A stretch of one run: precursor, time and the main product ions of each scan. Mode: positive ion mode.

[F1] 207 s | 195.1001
strong (>30%): 195.0988 135.0588
medium (5-30%): 193.1162 191.9930 184.1032 180.0002 175.9777 173.0679 172.0528 171.0343 165.0889 162.0417 149.0250 146.0296 143.0551 140.0523 138.9600 138.0635 137.0325 136.0587 123.0506 117.9595

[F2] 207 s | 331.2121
strong (>30%): 331.2096
medium (5-30%): 329.1918 329.1307 320.8201 307.0564 299.8537 295.2223 288.1099 285.1166 271.8253 257.2857 247.0878 240.0235 238.7465 237.0134 236.0957 212.0635 210.0611 199.0060 183.1518 150.1318 123.0749

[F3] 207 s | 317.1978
strong (>30%): 308.1483 287.1149 268.0902 206.1327 205.1292 95.0476
medium (5-30%): 305.9005 305.0732 299.1464 298.2026 268.1977 262.1963 261.1860 237.0869 222.1051 221.1517 214.0405 209.1656 203.9179 194.1153 161.1012 119.0811

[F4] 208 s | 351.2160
strong (>30%): 351.2114 349.2025 347.1000 337.4196 332.6870 316.0429 310.6809 302.9161 277.1135 261.9707 230.0805 199.1350 195.1418 185.0137 168.1013 123.0395 114.0757 112.0750 109.0282 97.0689
medium (5-30%): 349.1549 125.0531

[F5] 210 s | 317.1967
strong (>30%): 296.9812 228.0607 223.0902 219.0802 205.1329 126.0961 123.1190 117.0712 111.0541
medium (5-30%): 315.1278 279.1401 259.1328 256.2593 252.1719 233.0829 233.0403 211.1116 211.0769 200.0594 185.9427 99.0047 87.0281

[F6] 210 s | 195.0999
strong (>30%): 195.0995
medium (5-30%): 188.0233 182.0795 181.0638 176.1044 170.9667 163.0255 154.0759 153.9772 152.9498 141.9700 136.0616 135.0514 131.9766 127.1503 114.9675 95.0825 87.0040 84.9570 83.9298 83.0231

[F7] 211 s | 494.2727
strong (>30%): 494.2688
medium (5-30%): 492.2636 491.8004 491.7563 483.2793 472.9224 455.2113 449.0960 409.2115 383.2210 345.1086 315.0504 277.0839 243.1860 227.0947 226.9478 221.1547 210.1217 200.1355 190.0990 180.8257 177.1090

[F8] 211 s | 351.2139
strong (>30%): 351.2134 349.1581
medium (5-30%): 349.1953 333.2097 332.2230 326.8795 304.2365 293.1849 293.1279 288.1876 273.1254 272.2780 269.8908 267.1569 264.1256 263.0762 251.1214 249.1272 236.0982 235.0944 208.1056 186.0540

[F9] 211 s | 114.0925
strong (>30%): 114.0928 113.0711
medium (5-30%): 114.0057 113.0267

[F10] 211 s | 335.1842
strong (>30%): 335.1858 330.0876 295.0583 278.1078 277.9122 275.0582 261.8357 251.9099 217.1212 174.9950 168.0743 167.0830 145.0459 129.0999 123.1146 123.0374 109.0657
medium (5-30%): 304.1810 229.0801 202.1099 167.0625 165.0710

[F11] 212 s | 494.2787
strong (>30%): 494.2776 483.7712 473.9398 473.9051 250.1518 232.1410 187.0811 178.1161 168.1105 155.0973 133.0874 85.0285
medium (5-30%): 474.9188 450.2646 378.1070 312.1519 293.1179 243.1583 240.1192 191.0051 157.1301 89.0586

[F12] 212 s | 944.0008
strong (>30%): 943.9998 942.1284 900.1786 823.5969 640.9507 575.1066 568.1830 527.2026 454.2150 433.7903 386.1196 370.1172 277.0080 232.0398 220.1180 215.7783 191.0271 115.0146
medium (5-30%): 465.1953 458.1869 318.0761 163.0739

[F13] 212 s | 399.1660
strong (>30%): 399.1660 397.2136 367.1349 365.6844 353.1815 325.0771 312.1203 176.0464 102.0698
medium (5-30%): 392.9299 365.0837 356.0916 336.1061 330.0915 274.0533 266.1174 191.1206 188.9874 187.1055 165.1299 161.0660 89.0627

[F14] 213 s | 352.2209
strong (>30%): 352.2216 350.2095 350.1769 349.8367 344.0982 341.1090 333.1737 317.2289 303.1866 295.1815 291.1564 291.1293 286.2295 249.1462 235.0955 225.0435 224.0778 223.0994 191.1481 164.0761 112.0478 86.0697

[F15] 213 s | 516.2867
strong (>30%): 516.2803
medium (5-30%): 514.7782 506.1149 505.7794 505.2920 488.1648 449.2358 427.1939 399.2118 345.1323 345.0695 297.0367 295.1579 255.1277 215.0575 177.1355 177.1143 155.0983 133.0844 129.0842 96.0567 89.0605

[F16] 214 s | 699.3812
strong (>30%): 699.3835 697.6245 696.3676 688.3887 475.0579 181.0480
medium (5-30%): 697.8399 674.8469 661.0866 655.5346 649.1697 626.3973 614.2317 575.0355 545.7252 495.6769 439.0674 297.0779 280.1451 250.1803 184.0711 156.8486

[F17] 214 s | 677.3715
strong (>30%): 677.3816 677.3732 675.2396 655.3309 606.1745 591.2300 518.1591 491.1266 437.1774 401.1892 361.0254 351.2110 307.1127 278.0618 251.1060 207.1430 199.0653 181.0480 178.0579 167.0653 149.0447 137.0653

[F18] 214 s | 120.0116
strong (>30%): 120.0108 79.9924
medium (5-30%): 81.3949

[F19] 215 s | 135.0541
strong (>30%): 135.0541 114.1268

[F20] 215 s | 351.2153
strong (>30%): 351.2172
medium (5-30%): 349.1757 349.1612 335.3481 335.1733 333.1991 332.1217 313.1683 311.0663 294.1403 293.1723 289.0866 275.1360 267.0494 246.1884 239.0941 217.0071 215.1127 192.0317 173.1295 137.0998 109.0637

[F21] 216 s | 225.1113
strong (>30%): 225.1093 211.7970 207.9850 202.0645 193.1051 181.0797 167.0752 113.0604
medium (5-30%): 214.0956 211.7623 209.1540 207.1025 199.0929 180.0214 172.9513 163.0660 133.1031 95.0902

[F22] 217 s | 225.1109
strong (>30%): 225.1092 216.1171 203.1290 161.9859
medium (5-30%): 212.0808 207.1397 207.1054 203.0950 202.0165 201.0171 200.9691 184.9664 180.9486 180.0241 171.0863 160.9876 95.0456
weak (<5%): 187.9605

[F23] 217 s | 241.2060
strong (>30%): 241.2035
medium (5-30%): 225.1745 225.1088 217.0479 209.0821 205.0924 197.1194 185.0570 183.1437 179.0009 177.9805 177.2040 170.1926 123.1197 111.0394 81.0756

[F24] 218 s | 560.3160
strong (>30%): 550.3009 544.1595 530.2889 529.1171 491.1124 418.2405 345.1907 309.1824 298.1031 291.2070 282.0653 277.0962 263.0761 245.1563 221.1310 200.0989 199.1799 199.0929 193.1355 133.1008 132.1068 124.0764

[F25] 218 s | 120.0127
strong (>30%): 120.0107 96.9945

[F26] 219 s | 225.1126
strong (>30%): 225.1117
medium (5-30%): 223.1439 214.2647 214.2239 205.9309 205.1695 190.0798 189.1268 185.0788 184.9679 180.1124 179.0011 165.0507 162.1101 160.9928 138.0285 135.0538 131.9767 109.0263

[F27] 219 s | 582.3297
strong (>30%): 579.8273 579.2491 560.6747 558.2662 529.2777 475.6558 467.1233 410.1215 387.1396 326.3872 300.1122 277.1006 265.9357 226.0979 224.1254 209.0881 199.1352 181.0853 176.0966 175.0951 149.0591 105.0327

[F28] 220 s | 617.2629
strong (>30%): 615.3326 614.8025 614.3735 614.2390 582.3546 555.1217 504.1919 464.1102 445.1554 442.4571 437.1322 378.0331 331.1073 325.1306 318.1183 316.1526 293.1312 275.0878 174.0596 157.9837 156.0870 81.0380

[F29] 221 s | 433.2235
strong (>30%): 433.2291 349.1830 307.1674 187.1122 187.0754 173.0613 147.0769 133.0503 107.0490
medium (5-30%): 395.3025 379.1976 280.1346 254.1402 211.0885 201.0904 184.0924 168.0974 161.0936 157.0850 133.0663 131.0503 110.1046

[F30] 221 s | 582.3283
strong (>30%): 582.3276 579.8136 570.3273 567.3105 562.2861 560.1517 513.6273 479.1623 461.8293 388.2050 363.1858 267.1076 264.9861 243.1487 226.1096 221.1428 182.0848 177.1193 134.0870 133.0840 102.0677
medium (5-30%): 232.1335

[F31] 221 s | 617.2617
strong (>30%): 617.2587
medium (5-30%): 614.7514
weak (<5%): 615.3416 615.2429 614.2576 533.2842 498.7229 498.2123 498.1324 495.1495 452.2882 403.1750 293.2335 285.1838 276.1512 251.7238 240.1314 232.1351 223.1320 177.1194 153.0556 107.0500

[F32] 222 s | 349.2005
strong (>30%): 349.1966 347.1907
medium (5-30%): 338.1290 331.2016 328.2330 321.1373 315.1740 293.1994 249.1869 241.1990 239.0386 175.1476 175.0740 169.1202 153.0950 131.0620 129.0615 125.0942 125.0354 123.0374 107.0520 96.9045

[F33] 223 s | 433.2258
strong (>30%): 307.1695 107.0521
medium (5-30%): 420.4729 392.0788 384.3083 380.1945 363.0004 361.1799 349.1884 339.0514 317.1155 263.1161 244.1144 227.1368 195.0754 187.1096 173.0614 169.0634 166.0839 161.1055 131.0488 87.0416

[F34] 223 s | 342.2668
strong (>30%): 342.2653 261.3212 213.1366 207.0112 181.0533 163.1196 140.1489 124.1253
medium (5-30%): 340.1839 285.1269 241.1466 237.1452 205.0499 194.0932 163.0815 161.0206 156.9431 155.0032 141.0876 133.0344 125.0532 123.1191

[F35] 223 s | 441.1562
strong (>30%): 438.2256 433.7240 426.2675 425.2047 423.2309 417.1476 400.1100 394.1135 355.1464 354.1913 307.1438 266.9779 265.0834 239.1340 236.0775 213.0844 167.0677 162.1026 123.0397 122.0555 121.0863 111.0751

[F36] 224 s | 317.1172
strong (>30%): 317.1148
medium (5-30%): 315.2623 315.1704 297.1186 295.0823 291.0782 284.1335 271.9336 260.0944 251.0872 249.1492 249.0205 231.0712 205.1287 194.0505 185.0437 177.0903 176.0358 167.0253 155.9778 107.0486 105.0714

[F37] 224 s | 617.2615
strong (>30%): 617.2563
medium (5-30%): 598.2864 595.3323 592.1871 591.3162 588.8329 569.0886 442.1687 405.1262 384.0938 352.6507 335.1404 325.1092 277.0707 216.2547 208.0683 195.1031 156.1045 139.0773 116.0727 102.0557 89.0566

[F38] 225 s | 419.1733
strong (>30%): 417.2302 417.1864 401.1927 376.2103 330.1119 292.8250 265.1106 235.1013 205.0845 203.0668 173.0577 142.0909 129.0569 102.0698 89.0584
medium (5-30%): 401.1130 383.7197 361.8757 293.0836 263.0891 216.9865 190.0607

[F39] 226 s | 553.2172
strong (>30%): 551.3109 442.1490 441.1475 135.0526 133.0860
medium (5-30%): 551.4121 550.2750 499.3315 497.7018 477.1489 363.1783 353.1513 303.0444 277.1402 220.0352 219.1186 193.0085 181.0477 178.0602 157.0826 110.9326 87.8669

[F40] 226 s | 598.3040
strong (>30%): 596.1672 582.6284 578.6124 576.7958 361.1836 247.0565 212.1272 184.0736 121.0709
medium (5-30%): 595.3428 583.2190 576.9739 574.6865 551.7531 440.2552 391.1654 359.0361 323.0362 217.0919 210.1131 189.0392 89.0566

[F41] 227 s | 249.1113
strong (>30%): 249.1077 242.0923 238.0707 231.1496 223.0634 215.1037 208.1829 207.0967 206.9393 205.0781 190.9966 186.0349 177.0054 168.8589 135.0536 78.0352
medium (5-30%): 190.7822

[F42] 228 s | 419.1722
strong (>30%): 417.2221 403.2505 403.1946 401.9615 401.6864 384.1710 383.1555 368.1297 357.1352 327.1274 327.0339 273.1548 264.1190 217.0889 206.0922 205.0898 203.1034 203.0751 190.0961 190.0626 173.0612 117.0668

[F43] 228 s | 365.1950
strong (>30%): 365.1952 363.2326 363.1798 357.2292 357.1315 355.6784 347.1620 316.1879 278.1508 271.0780 261.9063 255.0096 223.0961 222.0783 217.1328 175.1430 149.0954 145.1033 124.0498 117.0883 111.0457 83.0538

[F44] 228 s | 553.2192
strong (>30%): 551.3177 538.6570 530.9256 514.5695 505.7380 490.4161 441.1465 436.1956 415.2562 414.7376 409.1469 404.1336 365.1763 360.2050 303.1688 249.1867 249.1239 236.1322 199.0760 184.0651 135.0539 130.0552

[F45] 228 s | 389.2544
strong (>30%): 389.2498
medium (5-30%): 387.1222 368.1948 353.3681 338.1107 333.1771 279.1045 271.0946 249.9724 245.1394 235.1096 234.0770 203.1093 182.1144 175.0792 174.1357 172.1181 171.0968 133.0889 121.9895 102.1140 99.0582

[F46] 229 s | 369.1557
strong (>30%): 369.1537 367.2049 367.1728 354.2098 351.1285 276.0652 185.1491 117.0916
medium (5-30%): 367.4486 348.1071 324.1631 248.1205 237.0562 231.1770 219.0244 205.1186 202.1127 197.0721 139.0491 137.0535 109.0615 93.0763

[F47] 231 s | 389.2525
strong (>30%): 389.2520
medium (5-30%): 387.2354 373.1691 370.1669 370.1283 369.1513 336.2592 334.2163 323.0327 257.0435 241.1960 227.1335 207.0798 206.1136 197.0833 177.0109 161.1013 155.0973 135.0792 135.0584 80.0599 76.0400

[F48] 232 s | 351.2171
strong (>30%): 351.2151
medium (5-30%): 349.2016 339.2931 339.0184 287.1690 279.1438 270.1590 262.9441 244.0305 239.0909 238.1754 237.1054 224.0986 164.1168 164.0862 156.0772 155.1146 145.0005 125.0510 109.0611 95.0845 83.8789

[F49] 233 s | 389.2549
strong (>30%): 389.2506 387.2346 372.2704 141.0946 91.0535
medium (5-30%): 387.0696 371.0549 366.0379 356.1439 351.1061 329.1199 325.0733 294.2083 283.0818 279.0074 271.1965 241.0785 235.0974 201.1131 175.0818 135.1161 95.0844

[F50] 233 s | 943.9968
strong (>30%): 943.9927 941.4623 773.6638 751.1924 409.1753 369.0845 207.0997
medium (5-30%): 913.3958 866.3047 817.2559 700.8473 680.1832 648.7076 629.2518 523.1133 394.1409 327.1313 306.0953 289.1405 229.1554 223.0933 167.0882

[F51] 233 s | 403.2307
strong (>30%): 401.2025 389.2364 383.1471 373.0229 367.2070 349.1709 346.0709 345.1724 342.2705 337.1093 330.2033 271.1470 226.2144 217.0480 209.9603 199.0762 185.0841 181.0852 177.0929 165.0685 139.0420 109.0574

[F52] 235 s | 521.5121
strong (>30%): 519.2810 518.7505 502.2424 310.2466 233.7850 199.1239 168.1284 167.0676 158.0988 133.0871
medium (5-30%): 488.1377 468.1725 410.2502 279.8386 274.0927 248.9170 241.0755 187.0837 177.1102 146.0849 137.1326 124.0786

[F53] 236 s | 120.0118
strong (>30%): 120.0156 110.0733 108.0359 78.9851

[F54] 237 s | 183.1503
strong (>30%): 183.1479 170.0110 162.0112 156.1393 151.0690 145.8998 143.9914 143.9747 141.9581 139.1147 139.0725 123.0530 97.9656
medium (5-30%): 174.0464 157.1224 130.8798 114.9696 100.0702

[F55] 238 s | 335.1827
strong (>30%): 335.1827 326.1714 137.0580
medium (5-30%): 333.2055 333.1152 325.1628 319.1798 309.1055 292.1241 291.0990 250.1892 250.1200 235.0790 229.0891 222.1110 213.9414 197.0496 183.1087 181.0556 167.0804 167.0624 146.0752

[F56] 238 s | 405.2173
strong (>30%): 405.2120 403.2212 387.2303 387.1993 375.7589 359.7975 356.1137 339.2158 330.2176 236.1139 232.1335 231.1194 227.9796 227.1245 225.1715 213.1101 206.1219 203.0270 186.0675 171.1435 143.0717 86.0290

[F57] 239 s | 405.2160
strong (>30%): 403.2321 393.6788 389.2166 387.2107 387.1818 367.2427 361.2287 360.2067 337.2041 306.1439 273.1219 250.0634 231.1255 227.1275 218.1333 217.1387 217.1123 213.1167 157.0825 149.0589 137.0766 107.0046

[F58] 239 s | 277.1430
strong (>30%): 277.1389 265.0993 259.0880 254.0609 248.1173 234.9510 232.1122 231.0529 223.0902 222.9922 222.1910 213.9356 203.1176 190.1400 180.0748 177.0875 173.1266 167.0649 140.0216 133.0320
medium (5-30%): 138.8427 133.0985

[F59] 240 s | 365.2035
strong (>30%): 363.1897 358.1319 350.2529 347.2181 345.1277 337.1602 335.7192 327.1058 293.0901 291.1322 276.0880 265.0862 255.1207 232.0818 181.0449 171.1434 163.8670 163.0736 159.0704 158.1136 154.1326 99.0779

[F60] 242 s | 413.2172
strong (>30%): 413.2162
medium (5-30%): 379.1937 377.2327 366.0451 357.1501 316.8635 303.1028 300.1254 296.1043 274.0823 273.1020 245.0658 236.9396 219.1448 185.1190 184.1300 181.0421 177.0953 153.0800 151.0762 121.1035 88.8783

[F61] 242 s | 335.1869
strong (>30%): 317.1114 297.2244 295.1946 291.1094 269.1619 259.1358 256.0873 255.0952 246.1036 241.0782 239.1428 225.1116 222.2264 219.1002 209.0992 205.8905 184.0895 161.0506 117.0732 113.0583 107.0560 95.0281

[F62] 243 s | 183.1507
strong (>30%): 183.1478 180.0215 172.0919 159.9758 156.1372 127.9791 125.9921 114.9568 113.9589
medium (5-30%): 174.9844 170.8782

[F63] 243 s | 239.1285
strong (>30%): 233.9521 231.0197 221.1458 220.1000 218.1099 218.0776 217.1006 216.9834 216.0820 215.0337 174.0805 169.0502 168.9753 163.0790 149.0541 105.0346 99.0779 95.0902 83.0829

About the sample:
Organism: Homo sapiens
Instrument: maXis
Extract: ethanol-water (1:1)
Method: C18 reverse phase, ESI positive, maXis
Material: mobile phone surface swab
Study: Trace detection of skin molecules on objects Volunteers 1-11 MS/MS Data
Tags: proteomics
